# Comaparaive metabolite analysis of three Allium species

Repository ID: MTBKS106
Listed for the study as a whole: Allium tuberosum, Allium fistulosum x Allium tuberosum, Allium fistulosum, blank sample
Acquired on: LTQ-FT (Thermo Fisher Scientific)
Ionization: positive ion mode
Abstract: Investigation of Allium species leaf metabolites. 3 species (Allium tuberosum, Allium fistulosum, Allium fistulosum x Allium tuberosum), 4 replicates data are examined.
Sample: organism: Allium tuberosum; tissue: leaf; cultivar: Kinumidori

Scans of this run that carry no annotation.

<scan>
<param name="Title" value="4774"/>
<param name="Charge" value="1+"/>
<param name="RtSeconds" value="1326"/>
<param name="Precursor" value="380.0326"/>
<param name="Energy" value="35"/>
<masses>311.9377</masses>
<heights>100</heights>
</scan>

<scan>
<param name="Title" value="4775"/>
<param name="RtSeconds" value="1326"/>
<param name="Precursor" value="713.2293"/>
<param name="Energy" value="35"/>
<masses>357.1955 359.3546 399.0920 464.3699 518.8673 550.2804 551.2213 627.1348 628.9836 631.8961 644.2040 659.3922 669.3198 677.1910 677.9289 681.2154 695.2739 696.3132</masses>
<heights>12 15 24 10 16 26 21 41 10 10 22 20 21 100 87 39 80 40</heights>
</scan>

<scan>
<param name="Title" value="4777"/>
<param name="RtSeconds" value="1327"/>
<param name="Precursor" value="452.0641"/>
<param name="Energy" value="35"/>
<masses>169.1920 271.2459 272.2340 288.8314 289.7324 346.2475 382.3435 394.0846 405.8377 406.9180 408.3824 409.1987 411.2236 415.4900 432.9633 434.3328 435.7336 436.9463</masses>
<heights>12 88 14 17 13 21 15 21 100 27 39 13 14 13 49 54 29 27</heights>
</scan>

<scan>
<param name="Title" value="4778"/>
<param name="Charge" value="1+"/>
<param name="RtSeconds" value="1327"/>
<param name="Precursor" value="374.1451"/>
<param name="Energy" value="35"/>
<masses>127.0815 145.1558 171.1668 175.1138 189.0076 194.7884 199.0791 217.0971 231.0532 235.1925 248.2674 249.0637 265.9999 303.0073 320.3773 320.9913 338.1847 338.9862</masses>
<heights>35 4 6 8 6 13 10 26 22 6 12 16 9 13 11 47 14 100</heights>
</scan>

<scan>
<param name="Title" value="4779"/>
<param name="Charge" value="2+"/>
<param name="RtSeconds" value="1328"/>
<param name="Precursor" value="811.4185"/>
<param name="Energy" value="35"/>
<masses>665.8326 666.5491 680.0762 681.0138 722.3724 723.0745 727.7388 736.5939 737.5087 788.1064 793.1609 794.1141 802.1304 1065.4949 1164.4956 1165.5333 1221.5709 1222.6306</masses>
<heights>6 10 57 12 7 8 5 100 17 22 9 4 5 7 16 13 6 5</heights>
</scan>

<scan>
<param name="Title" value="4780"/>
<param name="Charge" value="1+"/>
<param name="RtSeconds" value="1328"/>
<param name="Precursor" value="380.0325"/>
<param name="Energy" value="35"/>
<masses>311.9478</masses>
<heights>100</heights>
</scan>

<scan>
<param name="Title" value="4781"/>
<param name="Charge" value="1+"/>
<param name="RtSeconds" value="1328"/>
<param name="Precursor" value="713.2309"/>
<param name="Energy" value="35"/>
<masses>514.4127 535.0472 551.1468 554.4106 579.0925 582.3054 617.5876 623.0545 631.7083 651.1862 652.8385 669.4324 676.9761 677.9783 680.1736 694.4460 695.3397 701.8404</masses>
<heights>17 16 21 18 18 22 17 16 18 26 25 16 55 52 35 24 100 24</heights>
</scan>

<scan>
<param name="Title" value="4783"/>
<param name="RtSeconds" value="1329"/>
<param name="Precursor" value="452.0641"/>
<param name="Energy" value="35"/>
<masses>256.1143 271.2347 289.2148 310.0975 346.2787 347.3789 348.3434 364.9234 382.3233 395.8935 405.8130 407.2022 408.0669 410.7004 433.1584 434.0305 435.1065 442.9000</masses>
<heights>5 100 16 7 15 7 8 5 7 13 22 7 9 7 41 11 5 7</heights>
</scan>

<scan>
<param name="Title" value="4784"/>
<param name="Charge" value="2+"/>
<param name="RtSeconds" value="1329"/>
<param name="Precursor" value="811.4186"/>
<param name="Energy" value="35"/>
<masses>666.0972 679.8674 680.4706 722.6160 727.6689 736.5933 737.4793 788.2048 793.1606 1065.5195 1164.5503 1165.5192 1221.6001</masses>
<heights>11 25 30 11 6 100 22 15 7 9 15 11 7</heights>
</scan>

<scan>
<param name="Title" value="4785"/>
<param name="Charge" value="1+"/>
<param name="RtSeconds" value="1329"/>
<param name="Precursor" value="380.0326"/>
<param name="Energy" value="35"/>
<masses>311.9307</masses>
<heights>100</heights>
</scan>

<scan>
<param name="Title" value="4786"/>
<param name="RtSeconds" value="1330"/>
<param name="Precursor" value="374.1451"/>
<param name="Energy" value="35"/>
<masses>127.1236 157.0146 175.1546 189.0758 194.8376 199.1360 217.1124 230.2903 231.0416 234.9277 248.2922 249.1556 266.0730 302.9850 320.9142 338.8110</masses>
<heights>35 5 6 8 13 13 28 4 21 14 9 17 11 12 59 100</heights>
</scan>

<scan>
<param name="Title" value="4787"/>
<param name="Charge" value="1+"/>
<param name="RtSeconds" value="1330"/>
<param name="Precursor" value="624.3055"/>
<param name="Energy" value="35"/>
<masses>259.0595 294.1518 312.1321 330.1338 440.2344</masses>
<heights>14 5 10 100 15</heights>
</scan>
